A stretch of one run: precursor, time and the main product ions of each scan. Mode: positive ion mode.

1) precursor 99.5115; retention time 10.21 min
| mz | Intensity |
| ---: | ---: |
| 83.9958 | 45 |
| 87.0014 | 91 |
| 88.0049 | 100 |
| 92.9486 | 52 |
| 97.0086 | 47 |
| 97.9995 | 74 |

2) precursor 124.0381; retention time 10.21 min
| mz | Intensity |
| ---: | ---: |
| 90.9415 | 2 |
| 91.0281 | 3 |
| 96.0424 | 3 |
| 113.9615 | 2 |
| 116.9705 | 6 |
| 124.0387 | 100 |

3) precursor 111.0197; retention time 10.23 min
| mz | Intensity |
| ---: | ---: |
| 77.9958 | 26 |
| 78.9993 | 40 |
| 83.9983 | 35 |
| 87.0038 | 76 |
| 88.0027 | 99 |
| 89.0014 | 13 |
| 91.0067 | 12 |
| 91.9894 | 11 |
| 92.9983 | 18 |
| 97.0102 | 90 |
| 97.9994 | 26 |
| 99.0135 | 16 |
| 100.0135 | 100 |
| 106.0151 | 20 |

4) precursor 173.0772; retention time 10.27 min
| mz | Intensity |
| ---: | ---: |
| 124.9528 | 5 |
| 131.0557 | 8 |
| 131.9270 | 11 |
| 131.9950 | 7 |
| 132.9624 | 17 |
| 133.9467 | 11 |
| 156.1036 | 6 |
| 156.9708 | 5 |
| 173.0782 | 100 |

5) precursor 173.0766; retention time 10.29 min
| mz | Intensity |
| ---: | ---: |
| 125.9685 | 9 |
| 130.0654 | 20 |
| 131.9509 | 10 |
| 133.9348 | 11 |
| 153.9611 | 7 |
| 154.9646 | 15 |
| 155.1076 | 13 |
| 156.0715 | 11 |
| 156.1004 | 13 |
| 169.9463 | 7 |
| 173.0791 | 100 |

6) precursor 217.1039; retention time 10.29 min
| mz | Intensity |
| ---: | ---: |
| 89.1184 | 7 |
| 128.9249 | 6 |
| 133.9269 | 5 |
| 133.9728 | 5 |
| 134.9317 | 6 |
| 135.9244 | 17 |
| 153.9391 | 12 |
| 159.0081 | 10 |
| 160.9748 | 6 |
| 174.9590 | 6 |
| 175.9416 | 6 |
| 176.9476 | 6 |
| 215.1202 | 5 |
| 217.1051 | 100 |

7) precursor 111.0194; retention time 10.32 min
| mz | Intensity |
| ---: | ---: |
| 78.9981 | 56 |
| 82.9983 | 5 |
| 83.9941 | 12 |
| 85.0052 | 9 |
| 87.0031 | 6 |
| 88.0040 | 100 |
| 93.0037 | 11 |
| 97.0095 | 44 |
| 97.9965 | 10 |
| 99.0146 | 8 |
| 100.0135 | 24 |
| 101.0116 | 7 |
| 106.0186 | 14 |
| 109.0194 | 13 |

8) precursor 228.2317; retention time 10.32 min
| mz | Intensity |
| ---: | ---: |
| 95.0865 | 5 |
| 98.9751 | 16 |
| 115.9620 | 3 |
| 125.9815 | 4 |
| 144.0024 | 6 |
| 145.9308 | 6 |
| 145.9518 | 5 |
| 163.9375 | 8 |
| 181.0249 | 6 |
| 186.9490 | 5 |
| 186.9785 | 6 |
| 205.0171 | 4 |
| 210.8138 | 4 |
| 228.2292 | 100 |

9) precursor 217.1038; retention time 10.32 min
| mz | Intensity |
| ---: | ---: |
| 116.9281 | 9 |
| 125.9654 | 11 |
| 133.0615 | 8 |
| 133.9645 | 5 |
| 135.9260 | 12 |
| 142.1171 | 6 |
| 157.0240 | 8 |
| 174.9543 | 19 |
| 192.9094 | 16 |
| 192.9656 | 4 |
| 217.1034 | 100 |

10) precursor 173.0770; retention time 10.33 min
| mz | Intensity |
| ---: | ---: |
| 125.9651 | 8 |
| 130.0621 | 9 |
| 131.9252 | 14 |
| 132.9544 | 12 |
| 137.9685 | 12 |
| 151.9378 | 7 |
| 155.9762 | 21 |
| 161.9684 | 12 |
| 173.0772 | 100 |

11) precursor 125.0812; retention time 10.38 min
| mz | Intensity |
| ---: | ---: |
| 78.0317 | 27 |
| 84.0432 | 20 |
| 84.9584 | 15 |
| 112.9545 | 25 |
| 115.9601 | 56 |
| 125.0813 | 100 |

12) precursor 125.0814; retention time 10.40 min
| mz | Intensity |
| ---: | ---: |
| 101.9473 | 20 |
| 114.9587 | 18 |
| 115.9610 | 72 |
| 116.9736 | 42 |
| 125.0823 | 100 |

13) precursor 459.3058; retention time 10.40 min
| mz | Intensity |
| ---: | ---: |
| 155.0122 | 6 |
| 159.0288 | 6 |
| 184.0732 | 6 |
| 189.0115 | 7 |
| 196.9617 | 6 |
| 228.9889 | 6 |
| 274.7937 | 6 |
| 399.3165 | 5 |
| 407.7552 | 5 |
| 426.8495 | 8 |
| 436.7938 | 8 |
| 457.3024 | 6 |
| 457.3495 | 24 |
| 459.3050 | 100 |

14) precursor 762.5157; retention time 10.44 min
| mz | Intensity |
| ---: | ---: |
| 120.9668 | 4 |
| 164.0057 | 15 |
| 184.0719 | 100 |
| 185.0688 | 5 |
| 575.5081 | 6 |
| 577.5171 | 12 |
| 621.4850 | 9 |
| 623.5071 | 4 |
| 625.5168 | 4 |
| 719.4618 | 6 |
| 758.5466 | 6 |
| 758.5800 | 4 |
| 759.5763 | 19 |
| 760.5934 | 18 |

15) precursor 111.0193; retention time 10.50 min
| mz | Intensity |
| ---: | ---: |
| 77.9985 | 23 |
| 78.9984 | 61 |
| 83.9968 | 21 |
| 88.0036 | 100 |
| 94.0270 | 10 |
| 97.0093 | 66 |
| 98.0001 | 30 |
| 98.9944 | 10 |
| 99.0148 | 11 |
| 100.0130 | 32 |
| 101.0079 | 12 |
| 106.0147 | 9 |
| 107.0074 | 14 |
| 109.0174 | 13 |

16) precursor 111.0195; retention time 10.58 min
| mz | Intensity |
| ---: | ---: |
| 78.9973 | 54 |
| 83.9964 | 16 |
| 87.0030 | 56 |
| 88.0026 | 76 |
| 90.0108 | 14 |
| 91.0226 | 16 |
| 92.9963 | 13 |
| 97.0074 | 100 |
| 97.0273 | 14 |
| 97.9986 | 33 |
| 100.0125 | 36 |
| 105.9483 | 11 |
| 106.0140 | 16 |
| 109.0159 | 27 |

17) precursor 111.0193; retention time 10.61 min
| mz | Intensity |
| ---: | ---: |
| 77.9960 | 9 |
| 78.9995 | 42 |
| 87.9872 | 14 |
| 88.0029 | 100 |
| 89.0001 | 13 |
| 91.0075 | 31 |
| 92.9992 | 9 |
| 97.0096 | 57 |
| 99.9886 | 10 |
| 100.0115 | 20 |
| 100.0505 | 8 |
| 106.0127 | 16 |
| 109.0172 | 34 |
| 111.0204 | 8 |

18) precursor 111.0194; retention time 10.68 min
| mz | Intensity |
| ---: | ---: |
| 79.0012 | 28 |
| 83.9940 | 66 |
| 87.0037 | 8 |
| 88.0028 | 100 |
| 96.9870 | 16 |
| 97.0082 | 63 |
| 97.9993 | 27 |
| 99.0058 | 9 |
| 100.0103 | 14 |
| 106.0121 | 53 |
| 109.0194 | 11 |
| 111.0184 | 25 |

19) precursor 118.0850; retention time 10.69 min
| mz | Intensity |
| ---: | ---: |
| 116.9707 | 22 |
| 117.9592 | 32 |
| 118.0855 | 100 |
| 118.5105 | 11 |

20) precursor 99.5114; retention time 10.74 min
| mz | Intensity |
| ---: | ---: |
| 78.9979 | 26 |
| 88.0045 | 84 |
| 92.9480 | 67 |
| 97.0085 | 100 |

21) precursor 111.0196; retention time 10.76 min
| mz | Intensity |
| ---: | ---: |
| 78.9983 | 47 |
| 79.9959 | 7 |
| 83.9969 | 34 |
| 88.0027 | 29 |
| 91.0037 | 9 |
| 92.0013 | 15 |
| 95.9929 | 9 |
| 97.0077 | 100 |
| 98.0067 | 20 |
| 100.0088 | 33 |
| 105.8956 | 5 |
| 106.0449 | 4 |
| 106.0598 | 5 |
| 109.0176 | 21 |

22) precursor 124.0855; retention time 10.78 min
| mz | Intensity |
| ---: | ---: |
| 83.0590 | 4 |
| 96.0428 | 4 |
| 115.9632 | 5 |
| 116.9647 | 4 |
| 124.0861 | 100 |

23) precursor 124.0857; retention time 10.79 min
| mz | Intensity |
| ---: | ---: |
| 123.0305 | 4 |
| 123.0560 | 23 |
| 123.0874 | 5 |
| 124.0379 | 91 |
| 124.0843 | 100 |

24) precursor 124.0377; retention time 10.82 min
| mz | Intensity |
| ---: | ---: |
| 83.0597 | 4 |
| 115.9617 | 7 |
| 124.0375 | 100 |

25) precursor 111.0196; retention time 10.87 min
| mz | Intensity |
| ---: | ---: |
| 78.9972 | 63 |
| 79.9979 | 11 |
| 83.9948 | 26 |
| 87.0019 | 16 |
| 88.0038 | 100 |
| 91.0071 | 13 |
| 94.0015 | 26 |
| 97.0102 | 70 |
| 97.9966 | 27 |
| 98.9957 | 15 |
| 100.0102 | 42 |
| 101.0116 | 15 |
| 106.0155 | 39 |
| 109.0208 | 33 |

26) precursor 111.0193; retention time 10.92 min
| mz | Intensity |
| ---: | ---: |
| 78.9974 | 12 |
| 88.0033 | 100 |
| 88.9986 | 12 |
| 92.0022 | 11 |
| 96.0111 | 8 |
| 97.0069 | 48 |
| 97.9970 | 30 |
| 100.0140 | 40 |
| 102.9549 | 7 |
| 106.0124 | 7 |
| 109.0166 | 19 |

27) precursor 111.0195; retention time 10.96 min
| mz | Intensity |
| ---: | ---: |
| 78.9993 | 34 |
| 88.0036 | 100 |
| 97.0096 | 56 |
| 98.0120 | 8 |
| 100.0136 | 25 |
| 106.0126 | 8 |
| 109.0189 | 18 |

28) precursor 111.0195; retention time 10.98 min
| mz | Intensity |
| ---: | ---: |
| 78.9926 | 4 |
| 83.9960 | 11 |
| 88.0040 | 100 |
| 89.0039 | 11 |
| 93.0020 | 8 |
| 97.0084 | 88 |
| 98.0013 | 26 |
| 100.0113 | 47 |
| 106.0025 | 10 |
| 107.0108 | 10 |

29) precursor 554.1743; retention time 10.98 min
| mz | Intensity |
| ---: | ---: |
| 207.0308 | 14 |
| 223.0609 | 50 |
| 224.0661 | 10 |
| 225.0433 | 15 |
| 266.9998 | 10 |
| 281.0549 | 13 |
| 283.0482 | 8 |
| 297.0825 | 12 |
| 299.0616 | 13 |
| 355.0712 | 33 |
| 356.0703 | 10 |
| 371.0995 | 100 |
| 372.1007 | 15 |
| 373.1002 | 11 |

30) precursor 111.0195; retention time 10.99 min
| mz | Intensity |
| ---: | ---: |
| 79.0004 | 23 |
| 83.9965 | 12 |
| 87.0038 | 13 |
| 88.0045 | 86 |
| 88.9950 | 13 |
| 91.0064 | 9 |
| 97.0076 | 100 |
| 99.9456 | 11 |
| 100.0097 | 50 |
| 109.0179 | 28 |
| 111.0212 | 21 |

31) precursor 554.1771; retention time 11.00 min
| mz | Intensity |
| ---: | ---: |
| 208.0352 | 11 |
| 209.0056 | 11 |
| 223.0636 | 12 |
| 224.0604 | 28 |
| 225.0425 | 43 |
| 227.0374 | 13 |
| 266.9964 | 11 |
| 281.0494 | 26 |
| 285.0132 | 23 |
| 299.0749 | 35 |
| 355.0666 | 56 |
| 356.0677 | 11 |
| 371.0966 | 100 |
| 373.0908 | 19 |

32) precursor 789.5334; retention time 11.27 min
| mz | Intensity |
| ---: | ---: |
| 125.0000 | 5 |
| 164.0076 | 10 |
| 184.0722 | 100 |
| 185.0718 | 4 |
| 605.5518 | 10 |
| 625.5154 | 4 |
| 647.5023 | 7 |
| 648.5058 | 5 |
| 649.5218 | 3 |
| 651.5316 | 4 |
| 745.4728 | 4 |
| 786.5933 | 19 |
| 787.6070 | 5 |
| 789.5216 | 10 |

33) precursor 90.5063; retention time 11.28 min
| mz | Intensity |
| ---: | ---: |
| 78.9989 | 100 |
| 88.0039 | 85 |
| 88.5015 | 28 |
| 90.5066 | 36 |

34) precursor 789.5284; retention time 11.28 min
| mz | Intensity |
| ---: | ---: |
| 184.0726 | 100 |
| 185.0752 | 12 |
| 603.5377 | 6 |
| 604.5327 | 4 |
| 605.5453 | 15 |
| 606.5549 | 6 |
| 647.4998 | 10 |
| 649.5148 | 4 |
| 651.5327 | 10 |
| 652.5374 | 4 |
| 785.5791 | 4 |
| 786.5959 | 19 |
| 787.6028 | 9 |
| 789.5316 | 10 |

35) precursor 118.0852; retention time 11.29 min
| mz | Intensity |
| ---: | ---: |
| 76.9338 | 7 |
| 118.0854 | 100 |

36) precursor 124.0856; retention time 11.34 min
| mz | Intensity |
| ---: | ---: |
| 78.0369 | 5 |
| 80.0473 | 3 |
| 115.9633 | 9 |
| 116.9716 | 4 |
| 124.0854 | 100 |

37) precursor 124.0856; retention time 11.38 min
| mz | Intensity |
| ---: | ---: |
| 80.0452 | 3 |
| 96.0448 | 3 |
| 115.9666 | 4 |
| 124.0860 | 100 |

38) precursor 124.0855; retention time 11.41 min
| mz | Intensity |
| ---: | ---: |
| 80.0535 | 4 |
| 83.0592 | 3 |
| 84.0763 | 2 |
| 102.9894 | 3 |
| 112.9369 | 2 |
| 115.9632 | 8 |
| 116.9748 | 2 |
| 124.0858 | 100 |

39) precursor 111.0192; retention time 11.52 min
| mz | Intensity |
| ---: | ---: |
| 78.9985 | 18 |
| 83.9966 | 32 |
| 88.0037 | 100 |
| 89.0027 | 17 |
| 89.0869 | 5 |
| 97.0094 | 21 |
| 98.0029 | 18 |
| 99.0558 | 10 |
| 102.9530 | 13 |
| 105.0067 | 13 |
| 106.0128 | 10 |
| 109.0204 | 17 |

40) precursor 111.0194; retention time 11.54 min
| mz | Intensity |
| ---: | ---: |
| 78.9972 | 26 |
| 83.9973 | 26 |
| 88.0046 | 63 |
| 93.9992 | 12 |
| 97.0086 | 100 |
| 97.9978 | 48 |
| 100.0178 | 24 |
| 101.1362 | 9 |
| 101.9046 | 9 |
| 106.0154 | 67 |

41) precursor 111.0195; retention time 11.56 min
| mz | Intensity |
| ---: | ---: |
| 78.9987 | 13 |
| 88.0039 | 100 |
| 89.0005 | 9 |
| 97.0078 | 68 |
| 98.0017 | 10 |
| 100.0119 | 16 |
| 106.0156 | 9 |
| 106.0332 | 7 |
| 109.0114 | 12 |

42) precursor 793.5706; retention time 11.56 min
| mz | Intensity |
| ---: | ---: |
| 184.0725 | 100 |
| 185.0740 | 8 |
| 186.0770 | 3 |
| 478.3282 | 3 |
| 605.5486 | 9 |
| 606.5536 | 4 |
| 649.5148 | 3 |
| 651.5334 | 31 |
| 652.5392 | 12 |
| 653.5380 | 6 |
| 789.6204 | 3 |
| 790.5494 | 4 |
| 790.6219 | 3 |
| 791.5743 | 4 |

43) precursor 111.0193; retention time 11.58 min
| mz | Intensity |
| ---: | ---: |
| 88.0037 | 100 |
| 88.9919 | 13 |
| 89.0032 | 11 |
| 90.9990 | 14 |
| 93.0014 | 21 |
| 97.0079 | 73 |
| 98.0047 | 12 |
| 100.0134 | 38 |
| 106.0130 | 12 |
| 109.0163 | 14 |

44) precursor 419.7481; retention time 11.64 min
| mz | Intensity |
| ---: | ---: |
| 124.9995 | 52 |
| 163.0146 | 60 |
| 163.9850 | 25 |
| 167.0157 | 41 |
| 170.9980 | 26 |
| 179.0106 | 26 |
| 184.0716 | 100 |
| 191.0015 | 25 |
| 223.0307 | 33 |
| 264.0594 | 34 |
| 292.1307 | 26 |
| 339.2055 | 30 |
| 344.6756 | 28 |
| 361.1618 | 51 |

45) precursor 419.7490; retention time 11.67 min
| mz | Intensity |
| ---: | ---: |
| 86.0966 | 58 |
| 136.9988 | 40 |
| 166.0756 | 27 |
| 181.0243 | 37 |
| 184.0750 | 100 |
| 186.9802 | 24 |
| 195.0331 | 23 |
| 198.9988 | 32 |
| 219.0537 | 18 |
| 263.0690 | 19 |
| 265.0776 | 18 |
| 361.1663 | 48 |
| 396.9662 | 21 |
| 419.7468 | 24 |

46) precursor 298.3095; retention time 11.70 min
| mz | Intensity |
| ---: | ---: |
| 281.3030 | 3 |
| 298.3085 | 100 |

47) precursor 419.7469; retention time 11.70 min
| mz | Intensity |
| ---: | ---: |
| 86.0957 | 30 |
| 164.9953 | 17 |
| 184.0731 | 100 |
| 185.0064 | 17 |
| 189.0020 | 17 |
| 193.0292 | 18 |
| 194.0350 | 18 |
| 211.0300 | 18 |
| 217.0326 | 20 |
| 265.0669 | 26 |
| 270.0015 | 18 |
| 361.1628 | 81 |
| 363.1605 | 46 |
| 418.2398 | 19 |

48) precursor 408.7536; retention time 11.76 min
| mz | Intensity |
| ---: | ---: |
| 124.9994 | 68 |
| 167.0323 | 68 |
| 171.0020 | 80 |
| 179.0050 | 78 |
| 185.0020 | 100 |
| 199.0270 | 73 |
| 204.0207 | 80 |
| 213.0343 | 76 |
| 276.0638 | 78 |
| 293.9753 | 76 |
| 308.1606 | 95 |
| 311.1908 | 71 |
| 339.1772 | 88 |
| 387.2634 | 88 |

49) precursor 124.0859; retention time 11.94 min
| mz | Intensity |
| ---: | ---: |
| 83.0610 | 4 |
| 124.0861 | 100 |

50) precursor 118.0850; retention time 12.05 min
| mz | Intensity |
| ---: | ---: |
| 117.0578 | 11 |
| 118.0841 | 100 |

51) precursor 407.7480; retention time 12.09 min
| mz | Intensity |
| ---: | ---: |
| 86.0804 | 37 |
| 143.0021 | 40 |
| 147.0089 | 40 |
| 155.0110 | 35 |
| 170.9983 | 40 |
| 184.9959 | 42 |
| 203.0149 | 48 |
| 214.0251 | 36 |
| 335.1616 | 64 |
| 337.1615 | 59 |
| 338.1698 | 46 |
| 339.1641 | 40 |
| 368.1446 | 37 |
| 407.7461 | 100 |

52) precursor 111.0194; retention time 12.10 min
| mz | Intensity |
| ---: | ---: |
| 78.9993 | 49 |
| 88.0032 | 100 |
| 92.9999 | 20 |
| 97.0093 | 93 |
| 98.0054 | 28 |
| 100.0104 | 34 |
| 101.0661 | 7 |
| 106.0126 | 37 |

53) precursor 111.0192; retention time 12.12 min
| mz | Intensity |
| ---: | ---: |
| 78.9988 | 95 |
| 83.0560 | 27 |
| 84.0205 | 14 |
| 88.0045 | 88 |
| 89.0004 | 65 |
| 91.0085 | 39 |
| 93.9031 | 66 |
| 97.0086 | 87 |
| 100.0120 | 100 |
| 101.9526 | 22 |
| 106.0156 | 44 |
| 109.0210 | 95 |

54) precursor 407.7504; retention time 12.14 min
| mz | Intensity |
| ---: | ---: |
| 86.0946 | 25 |
| 124.9979 | 13 |
| 184.0726 | 28 |
| 184.9810 | 16 |
| 185.0122 | 18 |
| 189.0074 | 12 |
| 239.0505 | 11 |
| 240.0969 | 11 |
| 258.0132 | 13 |
| 313.1758 | 12 |
| 337.1656 | 100 |
| 338.1707 | 14 |
| 339.1553 | 15 |
| 407.7512 | 31 |

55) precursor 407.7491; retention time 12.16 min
| mz | Intensity |
| ---: | ---: |
| 86.0967 | 100 |
| 102.0896 | 28 |
| 142.9780 | 28 |
| 147.0042 | 21 |
| 152.9933 | 41 |
| 155.0154 | 25 |
| 200.9995 | 37 |
| 225.0402 | 47 |
| 229.0496 | 40 |
| 254.0951 | 22 |
| 264.2694 | 24 |
| 307.1305 | 22 |
| 337.1667 | 76 |
| 339.1673 | 34 |

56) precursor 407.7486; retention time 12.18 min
| mz | Intensity |
| ---: | ---: |
| 86.0967 | 27 |
| 125.0017 | 53 |
| 153.0184 | 29 |
| 163.0188 | 22 |
| 167.0110 | 29 |
| 184.0728 | 68 |
| 185.0054 | 27 |
| 196.9833 | 29 |
| 199.0246 | 24 |
| 200.9937 | 30 |
| 258.0051 | 27 |
| 337.1635 | 100 |
| 339.1652 | 23 |
| 407.7497 | 40 |

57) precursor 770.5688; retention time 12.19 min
| mz | Intensity |
| ---: | ---: |
| 184.0721 | 100 |
| 627.5327 | 79 |
| 628.5368 | 40 |
| 629.5501 | 66 |
| 630.5563 | 23 |
| 631.5631 | 15 |
| 632.5616 | 7 |
| 709.5145 | 11 |
| 721.4796 | 7 |
| 758.5720 | 24 |
| 759.5729 | 6 |
| 760.5920 | 11 |
| 768.5495 | 73 |
| 770.5733 | 68 |

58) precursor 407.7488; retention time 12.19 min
| mz | Intensity |
| ---: | ---: |
| 124.9991 | 21 |
| 155.0098 | 13 |
| 155.9958 | 16 |
| 171.0005 | 22 |
| 172.9891 | 16 |
| 184.0678 | 16 |
| 198.9976 | 16 |
| 200.9958 | 21 |
| 213.0391 | 22 |
| 337.1642 | 100 |
| 338.1676 | 32 |
| 339.1562 | 16 |
| 357.1956 | 14 |
| 407.7446 | 66 |

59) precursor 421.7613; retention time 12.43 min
| mz | Intensity |
| ---: | ---: |
| 165.1511 | 15 |
| 179.0096 | 24 |
| 181.0259 | 17 |
| 184.0732 | 38 |
| 185.0160 | 46 |
| 210.0676 | 15 |
| 225.0402 | 20 |
| 247.2455 | 17 |
| 290.1412 | 16 |
| 337.1650 | 100 |
| 339.1604 | 45 |
| 339.1830 | 35 |
| 389.7185 | 18 |
| 404.7656 | 17 |

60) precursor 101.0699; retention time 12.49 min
| mz | Intensity |
| ---: | ---: |
| 88.4988 | 11 |
| 101.0692 | 100 |

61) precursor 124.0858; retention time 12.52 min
| mz | Intensity |
| ---: | ---: |
| 115.9616 | 4 |
| 124.0862 | 100 |

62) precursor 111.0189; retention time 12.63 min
| mz | Intensity |
| ---: | ---: |
| 83.0678 | 12 |
| 88.0025 | 100 |
| 97.0091 | 91 |
| 100.0120 | 80 |
| 109.0165 | 28 |

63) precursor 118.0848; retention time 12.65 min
| mz | Intensity |
| ---: | ---: |
| 117.9297 | 15 |
| 117.9573 | 14 |
| 118.0635 | 5 |
| 118.0858 | 100 |

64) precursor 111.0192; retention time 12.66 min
| mz | Intensity |
| ---: | ---: |
| 79.0000 | 39 |
| 88.0041 | 100 |
| 88.9978 | 13 |
| 91.0034 | 15 |
| 93.0027 | 11 |
| 97.0163 | 16 |
| 97.9998 | 15 |
| 98.9976 | 13 |
| 100.0096 | 14 |
| 106.0140 | 14 |
| 109.0151 | 24 |

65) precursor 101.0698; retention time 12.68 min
| mz | Intensity |
| ---: | ---: |
| 83.0862 | 5 |
| 101.0700 | 100 |

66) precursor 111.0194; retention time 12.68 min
| mz | Intensity |
| ---: | ---: |
| 78.9964 | 36 |
| 88.0032 | 100 |
| 97.0076 | 76 |
| 100.0166 | 63 |
| 106.0128 | 42 |
| 107.0126 | 23 |

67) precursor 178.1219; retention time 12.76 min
| mz | Intensity |
| ---: | ---: |
| 108.0626 | 6 |
| 119.0431 | 12 |
| 126.0656 | 4 |
| 135.9258 | 24 |
| 138.1045 | 16 |
| 148.0989 | 6 |
| 162.0900 | 7 |
| 178.1201 | 100 |

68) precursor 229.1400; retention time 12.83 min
| mz | Intensity |
| ---: | ---: |
| 118.9514 | 59 |
| 119.9729 | 66 |
| 128.9617 | 46 |
| 130.0826 | 56 |
| 145.9566 | 100 |
| 148.0799 | 39 |
| 154.0530 | 93 |
| 170.0672 | 41 |
| 190.0985 | 73 |
| 211.1256 | 56 |
| 212.0989 | 100 |
| 212.1404 | 61 |
| 227.1637 | 44 |

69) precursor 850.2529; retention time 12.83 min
| mz | Intensity |
| ---: | ---: |
| 184.0718 | 78 |
| 223.0596 | 45 |
| 281.0485 | 35 |
| 282.0527 | 27 |
| 285.0112 | 48 |
| 299.0667 | 36 |
| 355.0674 | 100 |
| 356.0690 | 59 |
| 359.0257 | 37 |
| 371.0992 | 94 |
| 429.0871 | 28 |
| 445.1222 | 48 |
| 808.0012 | 36 |
| 850.2535 | 30 |

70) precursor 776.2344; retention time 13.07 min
| mz | Intensity |
| ---: | ---: |
| 146.9798 | 11 |
| 184.0727 | 100 |
| 185.0737 | 11 |
| 223.0637 | 12 |
| 281.0522 | 15 |
| 285.0108 | 12 |
| 371.0975 | 16 |
| 372.1061 | 14 |
| 385.2707 | 61 |
| 386.2738 | 16 |
| 392.2930 | 19 |
| 429.0873 | 14 |
| 772.5916 | 12 |
| 773.5853 | 12 |

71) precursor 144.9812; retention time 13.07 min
| mz | Intensity |
| ---: | ---: |
| 85.0357 | 5 |
| 114.9545 | 7 |
| 116.9685 | 4 |
| 117.9774 | 6 |
| 118.9681 | 5 |
| 121.9660 | 78 |
| 128.0671 | 5 |
| 129.0224 | 5 |
| 131.9588 | 57 |
| 132.9688 | 8 |
| 133.9571 | 8 |
| 144.9787 | 100 |

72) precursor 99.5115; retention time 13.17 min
| mz | Intensity |
| ---: | ---: |
| 78.9975 | 32 |
| 88.0039 | 100 |
| 96.9948 | 32 |
| 97.0079 | 36 |

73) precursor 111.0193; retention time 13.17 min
| mz | Intensity |
| ---: | ---: |
| 78.9970 | 49 |
| 88.0029 | 100 |
| 93.0063 | 10 |
| 97.0089 | 71 |
| 98.0075 | 6 |
| 100.0134 | 41 |
| 106.0128 | 21 |
| 109.0174 | 31 |
| 111.0212 | 11 |

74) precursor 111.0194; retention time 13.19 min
| mz | Intensity |
| ---: | ---: |
| 78.9977 | 42 |
| 82.0113 | 7 |
| 88.0022 | 100 |
| 94.0001 | 9 |
| 97.0083 | 56 |
| 97.9921 | 17 |
| 98.9487 | 11 |
| 100.0123 | 40 |
| 100.9469 | 4 |
| 106.0142 | 11 |
| 108.9941 | 11 |
| 109.0166 | 34 |

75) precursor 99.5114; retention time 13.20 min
| mz | Intensity |
| ---: | ---: |
| 83.9953 | 23 |
| 88.0034 | 26 |
| 97.0098 | 100 |
| 97.9970 | 29 |

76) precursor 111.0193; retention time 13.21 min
| mz | Intensity |
| ---: | ---: |
| 78.9981 | 20 |
| 79.9958 | 7 |
| 83.9969 | 15 |
| 88.0036 | 100 |
| 88.9999 | 13 |
| 91.0039 | 6 |
| 96.9854 | 3 |
| 97.0090 | 56 |
| 97.9953 | 8 |
| 98.0817 | 3 |
| 100.0096 | 4 |
| 100.9934 | 3 |
| 106.0131 | 3 |
| 107.0194 | 3 |

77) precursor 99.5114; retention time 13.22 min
| mz | Intensity |
| ---: | ---: |
| 74.9356 | 11 |
| 78.9994 | 43 |
| 83.9950 | 26 |
| 88.0038 | 100 |
| 89.0028 | 35 |
| 97.0077 | 88 |
| 98.0019 | 33 |

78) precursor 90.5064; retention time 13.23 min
| mz | Intensity |
| ---: | ---: |
| 78.9988 | 34 |
| 79.9969 | 3 |
| 83.9986 | 9 |
| 88.0039 | 100 |
| 89.0035 | 5 |

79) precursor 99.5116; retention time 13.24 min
| mz | Intensity |
| ---: | ---: |
| 74.9429 | 4 |
| 78.9993 | 37 |
| 79.9964 | 11 |
| 83.9961 | 22 |
| 88.0043 | 68 |
| 89.0010 | 45 |
| 91.0055 | 5 |
| 93.0022 | 12 |
| 97.0086 | 100 |
| 98.0078 | 14 |

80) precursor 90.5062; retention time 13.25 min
| mz | Intensity |
| ---: | ---: |
| 78.0022 | 2 |
| 78.9976 | 49 |
| 79.9977 | 6 |
| 83.9969 | 6 |
| 87.0071 | 5 |
| 88.0035 | 100 |
| 88.0873 | 2 |
| 89.0009 | 8 |

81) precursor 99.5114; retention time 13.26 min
| mz | Intensity |
| ---: | ---: |
| 78.9981 | 69 |
| 79.9952 | 5 |
| 83.9955 | 5 |
| 84.9905 | 6 |
| 88.0040 | 100 |
| 89.0004 | 19 |
| 91.9893 | 4 |
| 92.9439 | 5 |
| 92.9889 | 8 |
| 97.0083 | 98 |
| 98.0062 | 34 |

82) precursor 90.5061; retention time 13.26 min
| mz | Intensity |
| ---: | ---: |
| 78.9987 | 40 |
| 83.9981 | 4 |
| 84.9937 | 2 |
| 87.0035 | 4 |
| 88.0034 | 100 |
| 89.0017 | 8 |

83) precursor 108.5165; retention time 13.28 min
| mz | Intensity |
| ---: | ---: |
| 79.9931 | 7 |
| 80.9405 | 9 |
| 87.0056 | 11 |
| 89.0063 | 14 |
| 93.0063 | 7 |
| 98.0126 | 100 |
| 98.9476 | 6 |
| 100.0021 | 12 |

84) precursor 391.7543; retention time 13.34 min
| mz | Intensity |
| ---: | ---: |
| 118.9188 | 43 |
| 136.9287 | 67 |
| 154.9418 | 72 |
| 179.9762 | 23 |
| 192.9568 | 44 |
| 210.9622 | 37 |
| 311.2004 | 20 |
| 326.8150 | 19 |
| 337.2054 | 20 |
| 350.3687 | 20 |
| 369.8596 | 26 |
| 370.7824 | 22 |
| 372.7386 | 35 |
| 391.7578 | 100 |

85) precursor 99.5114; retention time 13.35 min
| mz | Intensity |
| ---: | ---: |
| 77.9970 | 24 |
| 78.9998 | 61 |
| 79.9975 | 20 |
| 83.9979 | 8 |
| 86.9362 | 7 |
| 87.0034 | 70 |
| 88.0030 | 100 |
| 88.9135 | 8 |
| 89.0013 | 14 |
| 93.0056 | 7 |
| 96.0092 | 48 |
| 96.9495 | 9 |
| 97.0078 | 64 |
| 98.0065 | 23 |

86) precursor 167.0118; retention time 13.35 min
| mz | Intensity |
| ---: | ---: |
| 81.9366 | 4 |
| 84.8641 | 4 |
| 84.9581 | 100 |
| 125.9610 | 5 |
| 125.9846 | 85 |
| 126.9441 | 3 |
| 126.9720 | 3 |
| 126.9864 | 4 |
| 134.9883 | 6 |
| 139.0500 | 3 |
| 143.9955 | 40 |
| 149.9857 | 4 |
| 151.0139 | 4 |
| 162.0109 | 16 |

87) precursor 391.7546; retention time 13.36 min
| mz | Intensity |
| ---: | ---: |
| 118.9232 | 36 |
| 136.9294 | 72 |
| 154.9380 | 44 |
| 177.0553 | 37 |
| 192.9544 | 43 |
| 195.0632 | 32 |
| 224.8587 | 30 |
| 260.1311 | 36 |
| 308.9949 | 30 |
| 339.2328 | 40 |
| 343.2233 | 31 |
| 379.7958 | 33 |
| 390.1155 | 37 |
| 391.7546 | 100 |

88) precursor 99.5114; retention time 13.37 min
| mz | Intensity |
| ---: | ---: |
| 77.0011 | 13 |
| 77.9978 | 59 |
| 78.9983 | 33 |
| 79.0181 | 19 |
| 79.9954 | 15 |
| 87.0034 | 100 |
| 88.0029 | 94 |
| 89.0034 | 29 |
| 91.0085 | 10 |
| 93.0014 | 21 |
| 93.9970 | 17 |
| 96.0096 | 37 |
| 97.0083 | 73 |
| 98.0016 | 41 |

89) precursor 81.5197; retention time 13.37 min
| mz | Intensity |
| ---: | ---: |
| 79.0174 | 100 |
| 80.0184 | 4 |

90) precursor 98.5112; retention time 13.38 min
| mz | Intensity |
| ---: | ---: |
| 77.9975 | 35 |
| 78.9968 | 7 |
| 81.9957 | 10 |
| 82.9945 | 9 |
| 86.9808 | 8 |
| 87.0033 | 100 |
| 88.0032 | 55 |
| 88.9974 | 13 |
| 89.0924 | 7 |
| 90.0100 | 7 |
| 92.9981 | 9 |
| 96.0085 | 27 |
| 97.0095 | 48 |

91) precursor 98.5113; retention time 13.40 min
| mz | Intensity |
| ---: | ---: |
| 77.9983 | 41 |
| 78.9975 | 18 |
| 79.9973 | 17 |
| 82.9958 | 6 |
| 84.0000 | 13 |
| 86.0002 | 8 |
| 87.0030 | 100 |
| 88.0034 | 72 |
| 88.9986 | 3 |
| 96.0085 | 60 |
| 97.0068 | 24 |

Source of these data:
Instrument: maXis
Sample: run type: blank
Title: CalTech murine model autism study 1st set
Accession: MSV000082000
